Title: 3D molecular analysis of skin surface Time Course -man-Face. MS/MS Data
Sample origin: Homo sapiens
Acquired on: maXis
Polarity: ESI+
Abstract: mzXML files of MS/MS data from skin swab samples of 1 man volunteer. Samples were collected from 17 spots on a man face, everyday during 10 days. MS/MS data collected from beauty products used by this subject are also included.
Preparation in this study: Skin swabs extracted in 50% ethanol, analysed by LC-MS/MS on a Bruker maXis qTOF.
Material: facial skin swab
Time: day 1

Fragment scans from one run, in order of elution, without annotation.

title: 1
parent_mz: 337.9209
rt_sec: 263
mz: [243.240, 259.165, 321.101, 328.157, 279.028, 179.097, 279.231, 208.052, 303.163, 336.243, 259.030, 337.925, 163.080, 122.039, 120.101, 299.050, 335.219, 257.962, 261.879, 275.918, 271.162, 335.361]
rel_int: [100, 86, 86, 86, 72, 71, 69, 67, 67, 67, 64, 64, 59, 55, 53, 53, 45, 43, 29, 28, 24, 24]

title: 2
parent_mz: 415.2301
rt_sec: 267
mz: [415.232, 110.079, 397.223, 365.734, 413.263, 171.104, 227.122, 377.234, 124.890, 221.138, 105.071, 181.084, 97.099, 153.092, 379.208, 397.409, 398.208, 307.140, 381.226, 189.109, 391.227, 131.058]
rel_int: [100, 17, 16, 15, 15, 15, 14, 14, 14, 13, 12, 12, 12, 12, 12, 12, 12, 11, 11, 11, 11, 11]

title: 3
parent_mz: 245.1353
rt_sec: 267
mz: [187.120, 188.117, 243.141, 206.942, 227.193, 205.131, 226.114, 75.957, 135.891, 208.164, 226.207, 87.893, 109.104, 158.049]
rel_int: [100, 36, 30, 28, 27, 26, 24, 21, 16, 16, 14, 14, 14, 7]

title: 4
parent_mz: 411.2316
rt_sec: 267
mz: [411.230, 227.125, 409.227, 409.151, 171.112, 161.066, 409.240, 239.132, 189.117, 388.261, 289.975, 337.193, 348.904, 397.234, 408.205, 187.119, 350.079, 327.660, 211.792]
rel_int: [100, 84, 59, 53, 50, 47, 47, 44, 43, 42, 41, 41, 40, 34, 27, 21, 14, 7, 6]

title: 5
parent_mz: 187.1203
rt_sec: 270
mz: [187.120, 105.030, 171.036, 163.113, 148.015, 181.955, 141.095, 157.016, 185.112, 185.072, 130.089, 146.070]
rel_int: [100, 23, 17, 17, 15, 13, 12, 12, 12, 11, 6, 5]

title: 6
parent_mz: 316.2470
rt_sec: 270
mz: [316.249, 314.271, 97.104, 263.163, 273.109, 314.208, 209.043, 267.243, 218.038, 301.201, 88.864, 296.263, 111.867, 175.084, 189.043, 205.132, 105.926, 257.183, 271.149, 193.957, 278.254, 199.138]
rel_int: [100, 16, 14, 13, 13, 12, 12, 12, 11, 11, 11, 11, 10, 10, 10, 10, 9, 9, 9, 8, 8, 8]

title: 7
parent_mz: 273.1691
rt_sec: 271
mz: [245.139, 121.095, 163.108, 178.027, 109.099, 271.267, 101.953, 153.092, 273.168, 227.132, 271.152, 199.127, 233.108, 228.145, 206.936, 247.145, 135.048, 172.048, 179.184, 226.123, 229.994, 186.124]
rel_int: [100, 60, 44, 43, 39, 39, 33, 33, 33, 33, 33, 32, 32, 31, 30, 30, 29, 29, 29, 29, 29, 27]

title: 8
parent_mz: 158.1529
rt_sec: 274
mz: [158.152, 102.091, 110.108, 97.971, 141.957, 142.941]
rel_int: [100, 28, 20, 19, 17, 11]

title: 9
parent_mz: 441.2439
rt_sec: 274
mz: [441.238, 368.403, 409.731, 439.238, 366.115, 386.142, 167.039, 398.123, 261.107, 225.161, 353.985, 417.079, 189.128, 283.105, 323.867, 355.909, 401.203, 123.083, 305.141, 414.020, 349.182, 400.258]
rel_int: [100, 40, 37, 35, 34, 33, 31, 31, 30, 28, 27, 27, 25, 25, 25, 24, 24, 24, 24, 22, 20, 20]

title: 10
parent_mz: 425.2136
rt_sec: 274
mz: [425.213, 124.024, 380.713, 207.028, 407.193, 285.165, 365.293, 423.232, 183.087, 186.980, 265.052, 310.666, 205.047, 247.051, 257.862, 422.155, 196.074, 407.104, 343.257, 408.157, 263.082, 423.297]
rel_int: [100, 40, 39, 37, 34, 32, 32, 31, 30, 30, 29, 28, 28, 27, 27, 27, 26, 26, 23, 23, 22, 22]

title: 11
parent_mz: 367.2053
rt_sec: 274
mz: [365.233, 367.208, 365.184, 105.924, 99.044, 207.100, 347.221, 365.129, 219.077, 253.091, 364.760, 307.143, 361.189, 181.108, 189.013, 195.167, 256.152, 301.747, 342.174, 327.912, 257.144, 349.260]
rel_int: [100, 85, 79, 48, 41, 40, 36, 35, 34, 34, 33, 32, 32, 30, 27, 26, 24, 23, 21, 20, 16, 12]

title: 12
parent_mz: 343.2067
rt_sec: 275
mz: [343.209, 211.131, 104.121, 141.088, 341.214, 341.273, 135.060, 327.678, 310.105, 153.023, 181.164, 259.101, 124.063, 195.128, 261.174, 186.056, 228.073, 224.146, 137.063, 227.070, 255.175, 300.304]
rel_int: [100, 18, 16, 16, 16, 16, 15, 15, 14, 13, 13, 13, 13, 12, 12, 12, 12, 11, 10, 10, 10, 10]

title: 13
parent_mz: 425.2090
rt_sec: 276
mz: [425.215, 423.223, 422.257, 407.301, 225.155, 253.075, 326.210, 107.963, 277.166, 264.139, 239.117, 246.932, 227.133, 279.151, 348.335, 269.127, 357.138, 388.241, 409.199, 274.106, 395.661, 126.098]
rel_int: [100, 87, 69, 62, 51, 50, 48, 44, 41, 35, 35, 34, 33, 33, 33, 31, 31, 31, 30, 29, 29, 28]

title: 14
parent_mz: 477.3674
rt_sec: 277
mz: [250.178, 233.789, 133.984, 475.347, 232.889, 397.131, 317.285, 432.200, 277.153, 330.914, 307.140, 229.078, 251.185, 465.669, 280.256, 461.315, 458.119, 305.086, 474.927, 475.282, 459.287, 410.464]
rel_int: [100, 33, 27, 27, 26, 26, 24, 24, 22, 22, 22, 21, 21, 21, 18, 17, 16, 16, 16, 16, 15, 13]

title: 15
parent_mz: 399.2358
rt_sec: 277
mz: [397.225, 390.319, 239.132, 145.023, 175.071, 263.131, 304.971, 356.074, 125.096, 383.242, 234.791, 279.154, 200.153, 397.167, 380.255, 396.239, 191.071, 280.123, 295.231, 292.192, 235.054, 361.151]
rel_int: [100, 50, 49, 47, 46, 44, 43, 41, 40, 40, 39, 39, 38, 36, 35, 34, 32, 32, 32, 30, 30, 28]

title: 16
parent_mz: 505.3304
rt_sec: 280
mz: [505.333, 483.505, 251.188, 245.090, 227.160, 494.556, 435.180, 477.672, 253.125, 323.111, 292.924, 437.171, 489.299, 265.142, 503.238, 229.120, 321.168, 174.145, 417.148, 351.208, 406.217, 503.296]
rel_int: [100, 18, 16, 15, 14, 14, 14, 14, 13, 13, 13, 13, 12, 12, 12, 12, 12, 11, 11, 10, 10, 10]

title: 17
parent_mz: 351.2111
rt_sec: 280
mz: [351.214, 142.955, 278.041, 215.150, 139.032, 335.269, 241.220, 349.145, 349.191, 156.950, 337.116, 167.103, 349.268, 306.206, 335.178, 280.989, 182.175, 349.219, 229.753, 346.795, 347.284]
rel_int: [100, 24, 23, 22, 20, 19, 18, 18, 18, 17, 17, 16, 16, 15, 13, 12, 10, 9, 9, 9, 7]

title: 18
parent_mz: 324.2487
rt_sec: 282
mz: [324.249, 137.133, 284.248, 127.005, 83.958, 165.929, 250.126, 279.114, 229.198, 261.828, 242.992, 303.284, 322.286, 164.836, 322.704, 293.016, 305.277]
rel_int: [100, 10, 10, 9, 8, 7, 7, 7, 7, 6, 6, 6, 5, 3, 3, 2, 1]

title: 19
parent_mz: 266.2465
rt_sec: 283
mz: [266.248, 247.101, 185.158, 106.067, 264.238, 221.858, 208.098, 119.058, 254.092, 114.895, 249.152, 234.212, 236.196, 236.240, 154.957, 264.197, 123.083, 171.018, 248.235, 249.233, 100.033, 264.124]
rel_int: [100, 18, 16, 15, 15, 14, 13, 13, 13, 12, 12, 12, 11, 11, 11, 10, 10, 10, 10, 9, 9, 9]

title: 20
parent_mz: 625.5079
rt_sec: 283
mz: [324.251, 364.194, 325.250, 326.259, 167.064, 114.063, 302.278, 260.104, 292.195, 307.077, 368.125, 349.231, 360.981, 595.313, 580.249, 125.094, 473.262, 589.466, 370.860, 213.083, 437.866, 470.150]
rel_int: [100, 51, 47, 33, 32, 31, 31, 30, 30, 30, 30, 28, 28, 28, 26, 25, 24, 24, 22, 22, 22, 22]

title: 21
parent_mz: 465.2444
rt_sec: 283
mz: [465.248, 198.069, 463.209, 145.998, 347.173, 254.953, 447.224, 279.055, 245.119, 462.251, 245.140, 285.162, 323.244, 463.244, 329.255, 240.967, 283.072, 249.108, 375.196, 461.756, 381.036, 445.248]
rel_int: [100, 12, 12, 12, 12, 11, 11, 10, 10, 9, 9, 9, 9, 9, 9, 8, 8, 8, 7, 6, 5, 5]

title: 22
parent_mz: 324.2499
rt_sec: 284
mz: [324.253, 126.897, 215.144, 183.103, 263.134, 290.192, 267.149, 210.083, 321.211, 204.092, 306.913, 258.814]
rel_int: [100, 20, 18, 16, 15, 13, 11, 10, 10, 5, 4, 2]

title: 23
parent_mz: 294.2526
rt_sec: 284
mz: [294.252, 95.059, 275.221, 278.241, 149.107, 133.096, 226.947, 277.252, 275.195, 135.083, 276.252, 96.066, 158.961, 237.145, 177.128, 247.167, 291.135, 231.915, 219.106, 151.067]
rel_int: [100, 32, 22, 21, 21, 20, 19, 19, 19, 16, 16, 15, 14, 14, 13, 11, 11, 11, 10, 5]

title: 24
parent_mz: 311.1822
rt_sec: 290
mz: [311.185, 139.109, 301.160, 164.905, 122.105, 139.147, 239.157, 127.108, 275.204, 212.252, 143.088, 185.064, 140.951, 172.908, 294.175, 309.131, 293.203, 291.325, 241.051, 226.950, 110.102, 118.913]
rel_int: [100, 21, 21, 19, 18, 18, 17, 17, 17, 15, 14, 14, 14, 13, 12, 12, 11, 11, 10, 9, 7, 4]

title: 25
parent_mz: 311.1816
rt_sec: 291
mz: [311.182, 197.045, 179.902, 245.078, 273.099, 275.201, 279.158, 183.079, 293.220, 274.050, 308.341, 184.066, 309.124, 228.852]
rel_int: [100, 19, 17, 14, 14, 13, 13, 13, 12, 12, 12, 10, 9, 9]

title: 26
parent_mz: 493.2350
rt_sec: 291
mz: [145.102, 121.071, 204.075, 387.246, 135.147, 336.258, 301.213, 312.246, 191.140, 199.138, 491.216, 312.021, 335.667, 216.920, 418.275, 437.109, 491.264, 135.085, 395.269, 261.113, 472.254, 355.151]
rel_int: [100, 86, 86, 86, 84, 80, 78, 78, 76, 76, 75, 73, 73, 71, 71, 71, 71, 69, 69, 63, 63, 57]

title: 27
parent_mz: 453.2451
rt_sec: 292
mz: [453.241, 114.848, 451.238, 435.280, 438.269, 293.210, 193.090, 209.121, 437.292, 304.238, 413.258, 337.215, 375.292, 415.236, 417.018, 416.246, 200.086, 411.239, 399.236, 206.839, 422.998, 428.159]
rel_int: [100, 36, 36, 24, 23, 21, 20, 19, 18, 17, 17, 16, 16, 15, 15, 12, 12, 11, 10, 9, 9, 9]

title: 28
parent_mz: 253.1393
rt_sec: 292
mz: [253.140, 167.146, 132.088, 171.028, 235.090, 133.103, 217.155, 113.995, 178.921, 215.030, 251.125, 215.133, 210.199, 186.907, 135.129, 181.022]
rel_int: [100, 21, 19, 19, 18, 17, 15, 14, 14, 13, 12, 11, 11, 10, 8, 8]

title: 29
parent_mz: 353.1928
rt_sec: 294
mz: [353.193, 351.178, 351.220, 233.187, 255.904, 244.113, 167.968, 162.976, 106.993, 319.220, 312.152, 275.205, 313.211, 337.277, 312.201, 351.276, 337.196, 227.989, 252.044, 315.091, 235.078, 179.038]
rel_int: [100, 31, 30, 18, 18, 17, 17, 17, 15, 15, 14, 13, 13, 13, 12, 11, 10, 10, 9, 9, 9, 7]

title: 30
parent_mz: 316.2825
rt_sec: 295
mz: [280.261, 298.276, 204.940, 282.276, 300.288, 109.104, 136.879, 234.200, 95.070, 106.067, 248.241, 201.835, 229.108, 314.149, 79.092, 198.981, 275.192, 140.041, 278.246, 186.078, 250.255, 279.198]
rel_int: [100, 66, 42, 40, 37, 34, 34, 32, 29, 28, 28, 27, 27, 27, 24, 24, 24, 23, 23, 23, 23, 22]

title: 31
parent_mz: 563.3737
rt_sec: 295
mz: [563.375, 434.487, 349.886, 158.964, 289.135, 418.039, 382.934, 544.000, 121.067, 244.123, 304.203, 418.198, 183.111, 439.259, 480.259, 361.181, 371.149, 249.149, 544.325, 373.225, 177.052, 263.131]
rel_int: [100, 14, 13, 12, 12, 11, 11, 11, 11, 11, 11, 11, 10, 10, 10, 10, 10, 10, 10, 9, 9, 9]

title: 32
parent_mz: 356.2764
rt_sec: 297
mz: [356.274, 171.099, 312.145, 167.108, 283.136, 201.146, 282.028, 269.160, 107.084, 315.148, 263.082, 295.187, 322.207, 341.251, 263.160, 159.077, 254.251, 315.172, 288.908, 295.289, 273.846]
rel_int: [100, 40, 30, 29, 27, 24, 23, 22, 21, 20, 19, 19, 19, 19, 18, 18, 16, 14, 9, 9, 8]

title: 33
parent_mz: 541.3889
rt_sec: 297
mz: [175.135, 117.090, 498.496, 489.489, 295.125, 539.327, 187.062, 217.120, 507.502, 289.856, 480.468, 326.253, 249.139, 338.274, 165.054, 203.109, 298.272, 349.249, 510.003, 251.173, 500.982, 498.584]
rel_int: [100, 95, 76, 75, 70, 68, 67, 65, 65, 63, 62, 61, 58, 58, 57, 57, 57, 57, 54, 51, 51, 49]

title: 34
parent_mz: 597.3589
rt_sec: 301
mz: [597.363, 294.240, 594.327, 553.231, 234.072, 287.182, 481.263, 307.151, 181.052, 316.275, 482.312, 327.185, 338.199, 113.062, 316.294, 334.243, 559.352, 121.098, 158.899, 595.343, 316.286, 579.349]
rel_int: [100, 60, 33, 28, 24, 24, 24, 23, 23, 23, 21, 20, 20, 19, 19, 18, 18, 17, 16, 16, 15, 15]

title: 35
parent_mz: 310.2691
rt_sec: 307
mz: [310.270, 185.039, 294.213, 302.027, 253.195, 107.963, 288.077, 293.183, 133.098, 208.911, 283.340, 159.140, 258.861, 281.083, 170.875, 223.018, 293.214, 166.859, 245.736, 249.057, 284.954, 308.079]
rel_int: [100, 19, 16, 14, 14, 13, 13, 13, 11, 10, 10, 10, 10, 8, 7, 7, 6, 6, 5, 5, 5, 5]

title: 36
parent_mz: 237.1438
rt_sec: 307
mz: [237.147, 235.125, 191.134, 155.034, 179.107, 235.099, 150.984, 169.087, 157.892, 123.165]
rel_int: [100, 33, 20, 17, 17, 14, 13, 13, 12, 5]

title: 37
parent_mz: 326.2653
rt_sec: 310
mz: [326.267, 285.277, 304.318, 226.893, 252.996, 144.056, 265.139, 271.254, 303.187, 219.098, 128.099, 294.271, 109.060, 149.126, 130.046, 307.192, 147.075, 265.168, 289.213, 237.142, 309.222, 316.902]
rel_int: [100, 28, 27, 20, 18, 18, 18, 17, 17, 16, 16, 16, 15, 15, 14, 14, 13, 13, 13, 12, 12, 12]

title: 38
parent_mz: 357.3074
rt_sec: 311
mz: [357.311, 252.120, 288.952, 340.215, 297.204, 322.858, 130.090, 292.216, 287.125, 314.205, 301.184, 202.985, 341.133, 283.028, 96.999, 97.046, 341.187, 339.301, 341.243, 197.171, 267.709, 342.185]
rel_int: [100, 56, 34, 34, 32, 32, 31, 30, 29, 28, 27, 26, 26, 26, 25, 25, 25, 23, 23, 22, 22, 22]

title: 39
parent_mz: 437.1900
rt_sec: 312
mz: [437.189, 435.262, 281.133, 434.068, 435.196, 171.096, 263.098, 245.125, 397.298, 403.282, 178.086, 350.184, 229.144, 158.924, 394.229, 434.247, 434.214, 409.139, 239.924, 434.906, 249.114, 435.517]
rel_int: [100, 84, 62, 59, 57, 55, 55, 51, 51, 49, 47, 43, 41, 38, 34, 33, 30, 29, 25, 24, 21, 17]

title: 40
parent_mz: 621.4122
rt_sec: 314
mz: [621.413, 619.163, 185.077, 619.401, 602.288, 509.724, 618.395, 151.109, 208.101, 471.718, 593.853, 177.123, 377.002, 488.894, 578.266, 239.123, 614.492, 399.156, 619.753, 354.888, 533.348, 558.058]
rel_int: [100, 25, 19, 19, 18, 18, 18, 17, 17, 17, 17, 16, 15, 15, 15, 14, 14, 14, 14, 13, 13, 13]

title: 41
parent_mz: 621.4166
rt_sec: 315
mz: [621.417, 619.355, 352.281, 191.140, 294.941, 344.826, 299.697, 520.293, 586.320, 277.173, 400.987, 421.252, 321.126, 583.264, 609.047, 448.956, 172.090, 206.931, 461.311, 525.271, 295.241, 441.330]
rel_int: [100, 6, 6, 5, 5, 5, 5, 5, 5, 5, 5, 5, 4, 4, 4, 4, 4, 4, 4, 4, 4, 4]

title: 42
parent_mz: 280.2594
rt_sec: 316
mz: [280.260, 91.967, 278.088, 95.085, 147.118, 209.190, 239.022, 250.242, 251.251, 237.072, 147.058, 162.096, 277.160, 251.116, 219.207, 237.096, 162.207]
rel_int: [100, 48, 47, 43, 42, 42, 42, 40, 40, 39, 37, 36, 32, 29, 26, 26, 11]

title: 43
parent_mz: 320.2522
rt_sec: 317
mz: [291.159, 231.131, 320.255, 281.209, 141.003, 318.215, 272.015, 203.998, 260.230, 300.283, 318.307, 318.176, 279.025, 278.028, 317.165, 279.188, 303.225, 305.249, 165.118]
rel_int: [100, 98, 98, 94, 90, 88, 86, 80, 80, 80, 75, 73, 67, 63, 61, 55, 53, 47, 27]

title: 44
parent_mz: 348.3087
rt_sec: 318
mz: [348.307, 276.269, 251.141, 330.293, 199.029, 214.051, 225.185, 312.291, 212.157, 309.111, 268.263, 310.277, 228.741, 331.182, 306.889, 310.039, 329.320, 334.166, 318.148, 344.114]
rel_int: [100, 25, 24, 23, 21, 21, 21, 18, 18, 18, 17, 17, 15, 14, 13, 13, 13, 13, 9, 2]

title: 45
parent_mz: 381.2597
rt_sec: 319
mz: [381.258, 279.857, 285.186, 285.276, 129.865, 345.847, 370.944, 361.109, 141.088, 267.162, 255.968, 321.258, 243.802, 110.071, 302.024, 378.456, 362.286, 289.751, 128.939, 183.130, 279.204, 379.296]
rel_int: [100, 21, 21, 20, 20, 20, 20, 19, 18, 17, 17, 17, 17, 16, 16, 15, 15, 14, 13, 13, 13, 13]

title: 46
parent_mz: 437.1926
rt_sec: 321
mz: [437.191, 133.098, 432.440, 297.166, 393.301, 409.304, 154.093, 247.145, 372.256, 243.159, 425.351, 202.126, 398.084, 435.263, 261.770, 312.144, 288.918, 369.198, 418.910, 381.253, 215.103, 256.222]
rel_int: [100, 13, 13, 10, 10, 10, 10, 10, 10, 9, 9, 9, 9, 9, 8, 8, 8, 8, 8, 7, 7, 7]

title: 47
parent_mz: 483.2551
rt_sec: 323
mz: [465.314, 204.163, 438.737, 313.189, 119.086, 432.229, 164.152, 249.161, 437.125, 481.338, 125.056, 136.986, 338.898, 245.923, 268.266, 348.127, 107.084, 277.182, 481.264, 99.044, 141.876, 133.101]
rel_int: [100, 91, 91, 88, 86, 77, 75, 74, 72, 72, 70, 65, 61, 56, 54, 54, 53, 53, 53, 51, 49, 46]

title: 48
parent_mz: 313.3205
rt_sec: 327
mz: [313.319, 268.263, 311.168, 221.203, 253.151, 110.100, 81.879, 229.087, 233.111, 181.156, 277.219, 171.107, 247.164, 276.937, 242.245, 252.161, 217.157, 296.210, 297.753, 153.144, 253.186, 270.962]
rel_int: [100, 62, 31, 24, 22, 21, 20, 17, 17, 16, 16, 15, 15, 15, 15, 15, 14, 14, 14, 14, 14, 14]

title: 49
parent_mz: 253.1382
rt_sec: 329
mz: [253.140, 105.075, 244.144, 251.047, 251.128, 234.940, 251.193, 193.206, 236.129, 149.133]
rel_int: [100, 55, 47, 39, 39, 35, 35, 27, 26, 10]

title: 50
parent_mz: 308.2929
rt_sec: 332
mz: [266.208, 131.083, 142.939, 242.784, 77.877, 276.279, 137.054, 185.026, 118.025, 275.188, 276.024, 140.951, 238.932, 247.236, 291.196, 249.136, 265.168, 243.908, 260.085, 129.067, 107.866, 253.756]
rel_int: [100, 93, 82, 79, 77, 77, 70, 64, 59, 59, 59, 57, 57, 57, 54, 52, 52, 51, 48, 33, 23, 20]

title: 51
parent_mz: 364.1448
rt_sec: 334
mz: [362.331, 341.129, 361.311, 217.149, 249.108, 305.121, 136.923, 262.189, 300.718, 157.175, 174.931, 333.872, 154.930, 107.957, 362.309, 354.870, 324.118, 146.060, 359.134, 263.218, 109.021, 345.692]
rel_int: [100, 91, 63, 59, 46, 43, 41, 41, 41, 40, 39, 38, 37, 35, 34, 32, 31, 30, 30, 26, 23, 14]

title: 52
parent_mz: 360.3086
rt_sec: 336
mz: [360.309, 255.234, 132.102, 358.282, 226.037, 267.849, 321.158, 343.257, 343.191, 114.974, 256.239, 341.225, 249.183, 172.944, 341.122, 258.861, 342.303, 341.306, 136.149, 177.070, 312.074, 237.219]
rel_int: [100, 13, 8, 6, 6, 5, 5, 5, 4, 4, 4, 4, 4, 4, 4, 3, 3, 3, 3, 3, 3, 3]

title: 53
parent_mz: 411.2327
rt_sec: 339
mz: [411.232, 207.905, 344.132, 409.282, 219.012, 239.295, 311.126, 211.198, 297.183, 345.133, 406.025, 409.316, 255.077, 343.124, 409.201, 147.077, 349.208, 409.251, 291.271, 143.129, 261.194, 361.105]
rel_int: [100, 19, 17, 17, 16, 16, 16, 15, 15, 15, 15, 15, 15, 15, 15, 14, 14, 14, 14, 13, 13, 13]

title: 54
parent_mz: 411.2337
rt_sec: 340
mz: [411.232, 109.099, 210.074, 235.026, 107.088, 311.131, 233.223, 388.147, 409.260, 391.093, 409.223, 268.226, 235.209, 308.138, 369.076, 322.264, 373.105, 386.146, 389.187, 408.205, 408.321, 271.184]
rel_int: [100, 19, 17, 17, 16, 16, 14, 13, 13, 13, 13, 12, 12, 11, 11, 10, 10, 10, 10, 10, 10, 9]

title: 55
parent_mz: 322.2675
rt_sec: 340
mz: [322.270, 167.036, 197.826, 205.804, 299.146, 263.156, 305.193, 314.964, 271.073, 317.058, 194.164]
rel_int: [100, 19, 18, 14, 13, 12, 12, 12, 11, 8, 5]

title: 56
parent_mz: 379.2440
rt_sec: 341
mz: [379.245, 311.130, 377.232, 310.245, 278.098, 313.271, 312.130, 181.084, 282.222, 372.348, 256.232, 377.311, 166.070, 265.178, 207.128, 319.227, 356.269, 277.206, 339.103, 279.164, 250.293, 311.234]
rel_int: [100, 28, 23, 10, 10, 10, 10, 9, 9, 9, 9, 9, 9, 8, 7, 7, 7, 6, 6, 4, 2, 2]

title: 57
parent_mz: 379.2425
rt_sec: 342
mz: [379.246, 311.121, 232.082, 241.975, 256.232, 314.134, 377.226, 106.911, 335.751, 261.107, 322.268, 322.779, 265.178, 253.103, 335.233, 376.037, 129.065, 340.365, 238.281, 256.136, 363.272, 267.146]
rel_int: [100, 40, 18, 17, 15, 14, 12, 12, 12, 11, 11, 10, 10, 10, 10, 10, 9, 8, 8, 6, 6, 5]

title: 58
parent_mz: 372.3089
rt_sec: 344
mz: [372.310, 313.234, 330.857, 334.702, 363.155, 311.122, 370.236, 173.125, 229.099, 103.037, 370.297, 319.231, 335.160, 343.715, 255.230, 268.263, 313.387, 211.129, 285.071, 357.161, 315.194, 312.141]
rel_int: [100, 17, 14, 14, 12, 11, 11, 11, 11, 10, 9, 9, 9, 9, 8, 8, 8, 8, 8, 8, 7, 7]

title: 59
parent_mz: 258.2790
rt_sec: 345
mz: [256.297, 258.280, 183.128, 215.048, 123.110, 205.183, 160.100, 197.023, 187.839, 167.964, 106.063]
rel_int: [100, 81, 37, 31, 27, 22, 20, 20, 19, 18, 14]

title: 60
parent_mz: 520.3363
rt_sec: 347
mz: [520.342, 184.074, 278.168, 185.078, 502.313, 436.177, 124.997, 288.171, 254.086, 467.221, 517.277, 480.246, 147.113, 398.207, 218.086, 246.920, 260.959, 125.099, 504.333, 289.165, 507.517, 243.054]
rel_int: [100, 80, 30, 27, 26, 26, 25, 25, 23, 23, 23, 22, 21, 21, 21, 21, 20, 20, 20, 19, 19, 18]
